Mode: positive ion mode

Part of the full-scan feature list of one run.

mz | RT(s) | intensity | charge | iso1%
702.692 | 985 | 2.7e1 | - | -
441.347 | 985 | 2.6e1 | - | -
685.627 | 985 | 2.3e1 | - | -
764.537 | 985 | 1.7e1 | - | -
621.394 | 985 | 1.4e1 | - | -
484.485 | 985 | 1.3e1 | - | -
408.364 | 985 | 1.0e1 | - | -
647.631 | 986 | 4.3e1 | - | -
678.665 | 986 | 4.2e1 | - | -
619.603 | 986 | 3.8e1 | - | -
182.193 | 986 | 3.7e1 | - | -
413.282 | 986 | 3.5e1 | - | -
532.492 | 986 | 2.4e1 | - | -
273.173 | 986 | 1.7e1 | - | -
576.554 | 986 | 4.7e1 | - | -
635.613 | 986 | 4.4e1 | - | -
534.501 | 986 | 3.9e1 | - | -
669.587 | 986 | 2.1e1 | - | -
660.506 | 986 | 1.9e1 | - | -
518.465 | 986 | 1.8e1 | - | -
105.957 | 986 | 1.5e1 | - | -
631.584 | 987 | 4.1e1 | - | -
572.511 | 987 | 3.1e1 | - | -
556.579 | 987 | 2.3e1 | - | -
100.510 | 987 | 1.9e1 | - | -
638.636 | 987 | 4.9e1 | - | -
694.695 | 987 | 4.1e1 | - | -
595.594 | 987 | 4.0e1 | - | -
706.690 | 987 | 3.3e1 | - | -
677.659 | 987 | 3.3e1 | - | -
708.674 | 987 | 3.2e1 | - | -
523.502 | 987 | 2.9e1 | - | -
689.650 | 987 | 2.8e1 | - | -
539.534 | 987 | 2.8e1 | - | -
605.574 | 988 | 4.9e1 | - | -
744.585 | 988 | 3.1e1 | - | -
691.680 | 988 | 3.0e1 | - | -
686.634 | 988 | 2.9e1 | - | -
184.992 | 988 | 2.8e1 | - | -
720.618 | 988 | 2.8e1 | - | -
519.465 | 988 | 2.5e1 | - | -
657.598 | 988 | 2.2e1 | - | -
751.531 | 988 | 1.6e1 | - | -
186.985 | 988 | 1.4e1 | - | -
707.482 | 988 | 1.0e1 | - | -
568.573 | 988 | 4.7e1 | - | -
406.334 | 988 | 4.3e1 | - | -
146.985 | 988 | 3.8e1 | - | -
397.333 | 988 | 2.1e1 | - | -
648.642 | 989 | 5.0e1 | - | -
609.606 | 989 | 4.0e1 | - | -
659.609 | 989 | 3.5e1 | - | -
651.663 | 989 | 3.5e1 | - | -
905.757 | 989 | 3.0e1 | - | -
555.569 | 989 | 2.9e1 | - | -
600.547 | 989 | 2.9e1 | - | -
702.684 | 989 | 2.6e1 | - | -
520.488 | 989 | 2.4e1 | - | -
611.634 | 989 | 2.3e1 | - | -
526.433 | 989 | 1.9e1 | - | -
145.960 | 989 | 1.6e1 | - | -
338.344 | 989 | 5.6e1 | - | -
582.582 | 989 | 4.9e1 | - | -
619.595 | 989 | 4.5e1 | - | -
522.499 | 989 | 3.7e1 | - | -
563.519 | 989 | 3.4e1 | - | -
401.294 | 989 | 3.2e1 | - | -
554.556 | 990 | 5.2e1 | - | -
565.545 | 990 | 4.2e1 | - | -
567.562 | 990 | 4.0e1 | - | -
628.569 | 990 | 3.4e1 | - | -
752.701 | 990 | 1.6e1 | - | -
661.480 | 990 | 2.2e1 | - | -
538.532 | 991 | 4.4e1 | - | -
621.611 | 991 | 4.3e1 | - | -
690.681 | 991 | 4.2e1 | - | -
526.527 | 991 | 3.6e1 | - | -
549.509 | 991 | 3.1e1 | - | -
699.623 | 991 | 2.3e1 | - | -
646.616 | 991 | 4.6e1 | - | -
624.634 | 991 | 3.9e1 | - | -
589.544 | 991 | 3.7e1 | - | -
708.687 | 991 | 2.5e1 | - | -
573.516 | 991 | 2.0e1 | - | -
596.593 | 992 | 5.1e1 | - | -
616.583 | 992 | 4.6e1 | - | -
635.606 | 992 | 4.6e1 | - | -
577.534 | 992 | 3.6e1 | - | -
665.662 | 992 | 3.1e1 | - | -
663.461 | 992 | 2.3e1 | - | -
341.270 | 992 | 2.1e1 | - | -
564.550 | 992 | 5.1e1 | - | -
656.570 | 992 | 4.6e1 | - | -
582.602 | 992 | 4.1e1 | 1 | 59
611.185 | 992 | 3.7e1 | - | -
324.330 | 992 | 3.4e1 | - | -
585.522 | 992 | 2.6e1 | - | -
484.480 | 992 | 2.0e1 | - | -
250.178 | 992 | 1.5e1 | - | -
170.102 | 992 | 1.5e1 | - | -
610.190 | 993 | 5.5e1 | - | -
673.638 | 993 | 3.4e1 | - | -
534.500 | 993 | 3.1e1 | - | -
521.476 | 993 | 2.7e1 | - | -
633.609 | 993 | 4.3e1 | - | -
672.628 | 993 | 4.2e1 | - | -
630.595 | 993 | 4.0e1 | - | -
581.586 | 993 | 3.9e1 | - | -
658.622 | 993 | 3.8e1 | - | -
637.631 | 993 | 3.8e1 | - | -
649.633 | 993 | 3.8e1 | - | -
686.658 | 993 | 3.5e1 | - | -
536.512 | 993 | 3.5e1 | - | -
612.194 | 993 | 2.8e1 | - | -
615.564 | 993 | 2.6e1 | - | -
545.486 | 993 | 1.7e1 | - | -
709.669 | 993 | 1.5e1 | - | -
635.448 | 993 | 1.4e1 | - | -
505.450 | 993 | 1.4e1 | - | -
675.656 | 994 | 2.9e1 | - | -
750.534 | 994 | 2.3e1 | - | -
697.634 | 994 | 2.3e1 | - | -
624.198 | 994 | 2.3e1 | 1 | 62
570.602 | 994 | 2.1e1 | - | -
518.467 | 994 | 1.4e1 | - | -
927.268 | 994 | 1.3e1 | - | -
660.634 | 994 | 5.0e1 | - | -
595.596 | 994 | 3.9e1 | - | -
540.551 | 994 | 3.9e1 | - | -
577.547 | 994 | 3.9e1 | - | -
661.637 | 994 | 3.7e1 | - | -
647.630 | 994 | 3.6e1 | - | -
546.507 | 994 | 3.0e1 | - | -
103.958 | 994 | 2.5e1 | - | -
511.495 | 994 | 2.3e1 | - | -
371.285 | 994 | 2.2e1 | - | -
681.666 | 994 | 1.9e1 | - | -
598.639 | 994 | 1.8e1 | - | -
631.596 | 995 | 4.2e1 | - | -
635.619 | 995 | 4.1e1 | - | -
905.744 | 995 | 3.2e1 | - | -
629.562 | 995 | 3.2e1 | - | -
718.716 | 995 | 3.2e1 | - | -
443.339 | 995 | 2.6e1 | - | -
584.618 | 995 | 1.9e1 | - | -
748.724 | 995 | 1.6e1 | - | -
737.708 | 995 | 1.4e1 | - | -
927.233 | 995 | 1.3e1 | - | -
124.089 | 995 | 1.2e1 | - | -
602.561 | 995 | 4.7e1 | - | -
644.610 | 995 | 4.6e1 | - | -
690.675 | 995 | 4.2e1 | - | -
652.664 | 995 | 3.8e1 | - | -
399.313 | 995 | 2.9e1 | - | -
313.243 | 995 | 2.8e1 | - | -
716.692 | 995 | 2.4e1 | - | -
112.089 | 995 | 2.3e1 | - | -
751.513 | 995 | 2.2e1 | - | -
424.365 | 995 | 1.7e1 | - | -
492.450 | 995 | 1.4e1 | - | -
618.597 | 996 | 5.4e1 | - | -
633.602 | 996 | 4.5e1 | - | -
628.573 | 996 | 4.2e1 | - | -
534.510 | 996 | 3.1e1 | - | -
535.489 | 996 | 2.6e1 | - | -
541.558 | 996 | 1.9e1 | - | -
366.324 | 996 | 1.2e1 | - | -
603.565 | 996 | 3.7e1 | - | -
569.463 | 996 | 2.6e1 | - | -
625.648 | 996 | 1.8e1 | - | -
693.609 | 996 | 1.3e1 | - | -
261.136 | 996 | 1.0e1 | - | -
662.645 | 997 | 4.3e1 | - | -
357.266 | 997 | 4.2e1 | - | -
217.108 | 997 | 3.4e1 | - | -
577.535 | 997 | 3.4e1 | - | -
696.650 | 997 | 3.3e1 | - | -
548.525 | 997 | 3.2e1 | - | -
508.478 | 997 | 3.1e1 | - | -
574.542 | 997 | 3.0e1 | - | -
668.630 | 997 | 2.9e1 | - | -
559.493 | 997 | 2.2e1 | - | -
473.353 | 997 | 2.0e1 | - | -
723.666 | 997 | 1.8e1 | - | -
410.346 | 997 | 1.2e1 | - | -
568.576 | 997 | 5.4e1 | - | -
622.630 | 997 | 5.2e1 | - | -
406.334 | 997 | 4.7e1 | - | -
674.640 | 997 | 4.6e1 | 1 | 69
593.585 | 997 | 4.5e1 | - | -
567.571 | 997 | 4.4e1 | - | -
536.522 | 997 | 3.7e1 | - | -
553.546 | 997 | 3.5e1 | - | -
670.618 | 997 | 3.1e1 | - | -
529.426 | 997 | 2.9e1 | - | -
484.376 | 997 | 2.0e1 | - | -
507.463 | 997 | 1.7e1 | - | -
609.605 | 998 | 4.7e1 | - | -
610.630 | 998 | 4.7e1 | - | -
576.546 | 998 | 4.5e1 | - | -
537.512 | 998 | 3.4e1 | - | -
617.574 | 998 | 3.3e1 | - | -
698.637 | 998 | 3.1e1 | - | -
506.464 | 998 | 2.2e1 | - | -
746.565 | 998 | 2.1e1 | - | -
533.480 | 998 | 1.8e1 | - | -
772.683 | 998 | 9.3e0 | - | -
550.520 | 999 | 4.8e1 | - | -
595.585 | 999 | 4.7e1 | - | -
555.559 | 999 | 2.2e1 | - | -
625.532 | 999 | 1.6e1 | - | -
566.559 | 999 | 5.4e1 | - | -
554.570 | 999 | 4.1e1 | - | -
601.546 | 999 | 3.9e1 | - | -
603.554 | 999 | 3.6e1 | - | -
341.273 | 999 | 2.0e1 | - | -
184.987 | 999 | 1.6e1 | - | -
509.471 | 999 | 1.5e1 | - | -
353.300 | 999 | 1.0e1 | - | -
526.533 | 1000 | 3.1e1 | - | -
561.516 | 1000 | 3.0e1 | - | -
628.585 | 1000 | 2.7e1 | - | -
523.504 | 1000 | 2.1e1 | - | -
556.580 | 1000 | 2.0e1 | - | -
423.331 | 1000 | 1.9e1 | - | -
678.684 | 1000 | 2.9e1 | - | -
680.598 | 1000 | 2.5e1 | - | -
113.135 | 1000 | 1.7e1 | - | -
505.441 | 1000 | 1.6e1 | - | -
497.475 | 1000 | 1.6e1 | - | -
531.378 | 1000 | 1.3e1 | - | -
141.001 | 1000 | 9.5e0 | - | -
636.636 | 1001 | 5.5e1 | - | -
538.529 | 1001 | 5.3e1 | - | -
629.577 | 1001 | 3.3e1 | - | -
651.550 | 1001 | 1.4e1 | - | -
359.236 | 1001 | 1.3e1 | - | -
783.573 | 1001 | 5.5e1 | - | -
588.548 | 1001 | 4.9e1 | - | -
576.559 | 1001 | 4.0e1 | - | -
637.626 | 1001 | 3.1e1 | - | -
755.698 | 1001 | 1.5e1 | - | -
105.956 | 1001 | 1.5e1 | - | -
265.968 | 1001 | 1.3e1 | - | -
596.609 | 1002 | 5.3e1 | - | -
146.983 | 1002 | 4.3e1 | - | -
480.446 | 1002 | 1.8e1 | - | -
624.626 | 1002 | 4.7e1 | - | -
656.602 | 1002 | 3.2e1 | - | -
900.818 | 1002 | 2.0e1 | - | -
610.184 | 1002 | 1.9e1 | - | -
763.567 | 1002 | 1.9e1 | - | -
519.461 | 1002 | 1.8e1 | - | -
273.166 | 1002 | 1.8e1 | - | -
410.354 | 1002 | 1.4e1 | - | -
618.589 | 1003 | 5.1e1 | - | -
632.605 | 1003 | 4.5e1 | - | -
607.589 | 1003 | 4.4e1 | - | -
642.604 | 1003 | 3.0e1 | - | -
520.479 | 1003 | 2.5e1 | - | -
217.106 | 1003 | 2.1e1 | - | -
136.026 | 1003 | 1.6e1 | - | -
485.384 | 1003 | 1.4e1 | - | -
649.633 | 1003 | 5.4e1 | - | -
620.616 | 1003 | 5.4e1 | - | -
690.692 | 1003 | 3.3e1 | - | -
615.552 | 1003 | 3.0e1 | - | -
691.691 | 1003 | 2.4e1 | - | -
905.731 | 1003 | 2.2e1 | - | -
184.991 | 1003 | 1.3e1 | - | -
526.527 | 1004 | 2.9e1 | - | -
102.129 | 1004 | 2.7e1 | - | -
569.574 | 1004 | 2.7e1 | - | -
556.591 | 1004 | 2.6e1 | - | -
639.663 | 1004 | 2.2e1 | - | -
734.740 | 1004 | 2.1e1 | - | -
685.633 | 1004 | 1.9e1 | - | -
355.284 | 1004 | 1.8e1 | - | -
630.589 | 1004 | 4.9e1 | - | -
644.599 | 1004 | 4.4e1 | - | -
595.584 | 1004 | 3.7e1 | - | -
586.528 | 1004 | 3.1e1 | - | -
663.471 | 1004 | 3.0e1 | - | -
553.557 | 1004 | 2.9e1 | - | -
385.298 | 1004 | 2.8e1 | - | -
549.517 | 1004 | 2.7e1 | - | -
535.498 | 1004 | 2.7e1 | - | -
707.504 | 1004 | 1.9e1 | - | -
660.626 | 1005 | 5.2e1 | - | -
401.291 | 1005 | 3.8e1 | - | -
548.515 | 1005 | 3.3e1 | - | -
512.524 | 1005 | 3.0e1 | - | -
773.673 | 1005 | 1.8e1 | - | -
170.104 | 1005 | 1.7e1 | - | -
452.406 | 1005 | 1.6e1 | - | -
327.254 | 1005 | 1.3e1 | - | -
582.603 | 1005 | 5.5e1 | - | -
562.530 | 1005 | 4.2e1 | - | -
581.588 | 1005 | 3.6e1 | - | -
615.565 | 1005 | 3.3e1 | - | -
645.607 | 1005 | 3.2e1 | - | -
532.482 | 1005 | 2.9e1 | - | -
129.990 | 1005 | 1.6e1 | - | -
534.502 | 1006 | 4.3e1 | - | -
631.598 | 1006 | 3.6e1 | - | -
687.629 | 1006 | 2.9e1 | - | -
728.687 | 1006 | 2.7e1 | - | -
684.634 | 1006 | 2.7e1 | - | -
103.957 | 1006 | 2.2e1 | - | -
726.663 | 1006 | 2.1e1 | - | -
719.713 | 1006 | 1.9e1 | - | -
512.404 | 1006 | 1.5e1 | - | -
438.386 | 1006 | 1.1e1 | - | -
662.662 | 1006 | 5.2e1 | - | -
676.659 | 1006 | 4.9e1 | - | -
576.545 | 1006 | 4.4e1 | - | -
619.593 | 1006 | 3.8e1 | - | -
589.542 | 1006 | 3.4e1 | - | -
583.590 | 1006 | 3.4e1 | - | -
751.534 | 1006 | 3.1e1 | - | -
653.570 | 1006 | 2.7e1 | - | -
557.471 | 1006 | 2.4e1 | - | -
701.679 | 1006 | 1.9e1 | - | -
901.808 | 1006 | 1.6e1 | - | -
664.465 | 1006 | 1.3e1 | - | -
664.654 | 1007 | 5.3e1 | - | -
593.574 | 1007 | 4.7e1 | - | -
563.530 | 1007 | 3.2e1 | - | -
689.671 | 1007 | 3.2e1 | - | -
673.634 | 1007 | 3.1e1 | - | -
698.643 | 1007 | 2.5e1 | - | -
572.504 | 1007 | 2.4e1 | - | -
509.484 | 1007 | 2.2e1 | - | -
473.346 | 1007 | 2.1e1 | - | -
649.639 | 1007 | 4.2e1 | - | -
722.699 | 1007 | 3.5e1 | - | -
696.646 | 1007 | 2.9e1 | - | -
510.504 | 1007 | 2.8e1 | - | -
703.532 | 1007 | 2.0e1 | - | -
713.653 | 1007 | 2.0e1 | - | -
529.430 | 1007 | 1.7e1 | - | -
226.956 | 1007 | 1.1e1 | - | -
587.530 | 1008 | 3.2e1 | - | -
573.511 | 1008 | 2.4e1 | - | -
763.517 | 1008 | 2.0e1 | - | -
112.088 | 1008 | 2.0e1 | - | -
558.502 | 1008 | 1.9e1 | - | -
747.701 | 1008 | 1.5e1 | - | -
749.711 | 1008 | 1.4e1 | - | -
575.408 | 1008 | 1.1e1 | - | -
566.568 | 1008 | 5.4e1 | - | -
672.624 | 1008 | 4.5e1 | - | -
651.641 | 1008 | 4.2e1 | - | -
656.603 | 1008 | 2.9e1 | - | -
584.599 | 1008 | 2.5e1 | - | -
750.528 | 1008 | 2.5e1 | - | -
599.528 | 1008 | 2.3e1 | - | -
519.469 | 1008 | 1.9e1 | - | -
341.266 | 1008 | 1.8e1 | - | -
593.584 | 1009 | 4.8e1 | - | -
149.028 | 1009 | 3.4e1 | - | -
551.532 | 1009 | 3.7e1 | - | -
545.476 | 1009 | 2.3e1 | - | -
443.343 | 1009 | 2.1e1 | - | -
528.431 | 1009 | 2.0e1 | - | -
524.516 | 1010 | 4.3e1 | - | -
536.515 | 1010 | 4.2e1 | - | -
406.330 | 1010 | 3.8e1 | 1 | 44
795.610 | 1010 | 3.3e1 | - | -
597.505 | 1010 | 1.8e1 | - | -
635.426 | 1010 | 1.2e1 | - | -
609.608 | 1010 | 5.5e1 | - | -
604.583 | 1010 | 5.5e1 | - | -
605.574 | 1010 | 4.7e1 | - | -
647.629 | 1010 | 4.4e1 | - | -
542.449 | 1010 | 1.8e1 | - | -
583.603 | 1010 | 1.5e1 | - | -
335.279 | 1010 | 1.3e1 | - | -
664.667 | 1011 | 4.7e1 | - | -
588.554 | 1011 | 4.1e1 | - | -
401.293 | 1011 | 3.8e1 | - | -
676.679 | 1011 | 3.6e1 | - | -
313.238 | 1011 | 3.1e1 | - | -
547.497 | 1011 | 2.8e1 | - | -
730.694 | 1011 | 2.6e1 | - | -
571.485 | 1011 | 2.3e1 | - | -
538.165 | 1011 | 2.2e1 | - | -
674.645 | 1011 | 5.0e1 | - | -
635.607 | 1011 | 4.5e1 | - | -
574.534 | 1011 | 4.1e1 | - | -
548.517 | 1011 | 3.8e1 | - | -
577.546 | 1011 | 3.6e1 | - | -
601.547 | 1011 | 3.1e1 | - | -
714.684 | 1011 | 2.0e1 | - | -
658.609 | 1012 | 5.6e1 | - | -
649.629 | 1012 | 4.5e1 | - | -
598.520 | 1012 | 3.1e1 | - | -
699.629 | 1012 | 2.8e1 | - | -
511.486 | 1012 | 2.1e1 | - | -
441.352 | 1012 | 2.0e1 | - | -
